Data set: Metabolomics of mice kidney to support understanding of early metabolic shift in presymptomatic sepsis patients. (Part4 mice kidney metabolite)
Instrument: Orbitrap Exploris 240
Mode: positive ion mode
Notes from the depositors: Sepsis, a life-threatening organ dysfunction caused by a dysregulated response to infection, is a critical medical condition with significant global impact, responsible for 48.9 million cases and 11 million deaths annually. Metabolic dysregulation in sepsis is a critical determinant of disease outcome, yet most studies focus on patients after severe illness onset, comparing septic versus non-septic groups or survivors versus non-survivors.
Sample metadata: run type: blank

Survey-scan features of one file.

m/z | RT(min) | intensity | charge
254.139 | 1.84 | 3.7e4 | -
149.961 | 1.86 | 4.0e4 | -
431.818 | 1.87 | 9.6e4 | 1
173.165 | 1.88 | 2.6e5 | -
295.892 | 1.88 | 3.9e4 | -
163.977 | 1.88 | 3.5e4 | -
322.916 | 1.88 | 3.4e4 | -
256.275 | 1.89 | 4.8e5 | 1
167.091 | 1.89 | 3.4e5 | 1
74.096 | 1.89 | 3.0e5 | -
140.143 | 1.89 | 2.3e5 | -
189.073 | 1.89 | 1.6e5 | -
282.290 | 1.89 | 1.2e5 | -
159.013 | 1.89 | 1.1e5 | -
395.411 | 1.89 | 8.1e4 | -
75.044 | 1.89 | 5.5e4 | -
225.126 | 1.89 | 3.4e4 | -
88.076 | 1.91 | 2.2e5 | 1
131.070 | 1.91 | 4.3e4 | -
88.968 | 1.91 | 3.3e4 | -
149.081 | 1.91 | 3.2e4 | -
134.118 | 1.92 | 3.6e4 | -
79.021 | 1.93 | 5.1e4 | -
173.961 | 1.93 | 4.6e4 | -
74.096 | 1.94 | 2.7e5 | -
88.112 | 1.94 | 3.4e4 | -
228.098 | 1.95 | 6.6e4 | -
267.109 | 1.97 | 3.1e5 | -
132.958 | 1.98 | 2.7e5 | -
150.969 | 1.99 | 1.7e5 | -
104.963 | 2.02 | 7.8e4 | -
229.227 | 2.03 | 1.8e5 | 1
146.118 | 2.14 | 1.6e5 | 1
217.082 | 2.15 | 5.9e4 | -
79.956 | 2.20 | 1.2e5 | -
141.959 | 2.23 | 2.5e5 | -
159.969 | 2.23 | 1.3e5 | -
113.964 | 2.23 | 8.4e4 | -
88.076 | 2.27 | 2.2e5 | -
185.185 | 2.27 | 8.5e4 | -
114.066 | 2.46 | 9.3e4 | -
152.107 | 2.51 | 3.6e4 | -
192.159 | 2.52 | 8.3e4 | -
74.096 | 2.53 | 2.0e5 | -
69.045 | 2.58 | 4.4e5 | -
102.055 | 2.59 | 5.2e4 | -
229.975 | 2.63 | 8.0e4 | -
86.096 | 2.67 | 1.9e5 | 1
192.159 | 2.93 | 1.6e5 | 1
97.966 | 2.93 | 3.9e4 | -
336.803 | 2.96 | 5.5e4 | -
481.725 | 2.96 | 3.8e4 | -
114.066 | 2.97 | 8.7e4 | -
114.091 | 3.08 | 2.0e5 | -
107.974 | 3.11 | 5.0e4 | -
114.066 | 3.12 | 8.9e4 | -
88.076 | 3.17 | 2.0e5 | -
114.066 | 3.23 | 8.1e4 | -
136.986 | 3.28 | 5.4e4 | -
114.091 | 3.29 | 2.0e5 | -
318.792 | 3.34 | 6.8e4 | -
217.999 | 3.34 | 3.8e4 | -
107.070 | 3.57 | 2.4e5 | -
89.060 | 3.57 | 1.5e5 | -
124.097 | 3.57 | 5.2e4 | -
137.970 | 3.61 | 7.9e4 | -
90.948 | 3.62 | 7.6e4 | -
262.878 | 3.62 | 4.3e4 | -
485.811 | 3.63 | 5.3e4 | -
69.045 | 3.71 | 4.3e5 | -
136.953 | 3.72 | 7.0e4 | -
87.968 | 3.76 | 5.2e4 | -
114.091 | 3.77 | 1.9e5 | -
164.948 | 3.77 | 6.5e4 | -
286.151 | 3.80 | 4.4e4 | -
132.102 | 3.84 | 2.4e5 | 1
86.096 | 3.84 | 2.3e5 | 1
114.066 | 3.85 | 8.8e4 | -
99.080 | 3.85 | 7.6e4 | -
116.962 | 3.85 | 4.2e4 | -
72.937 | 3.87 | 7.7e4 | -
247.140 | 3.87 | 3.8e4 | -
261.894 | 3.94 | 3.6e4 | -
141.158 | 3.99 | 2.9e5 | -
142.156 | 4.00 | 6.2e4 | -
360.025 | 4.01 | 8.1e4 | -
359.041 | 4.01 | 7.8e4 | -
159.946 | 4.01 | 4.4e4 | -
458.942 | 4.01 | 3.3e4 | -
221.113 | 4.01 | 3.2e4 | -
89.964 | 4.02 | 5.7e5 | -
337.241 | 4.02 | 1.6e5 | 1
478.398 | 4.02 | 1.5e5 | -
618.548 | 4.02 | 1.1e5 | 1
287.087 | 4.02 | 8.8e4 | -
504.855 | 4.02 | 5.9e4 | 2
240.094 | 4.02 | 4.3e4 | -
447.266 | 4.02 | 4.0e4 | -
718.473 | 4.02 | 3.9e4 | -
273.108 | 4.02 | 3.7e4 | -
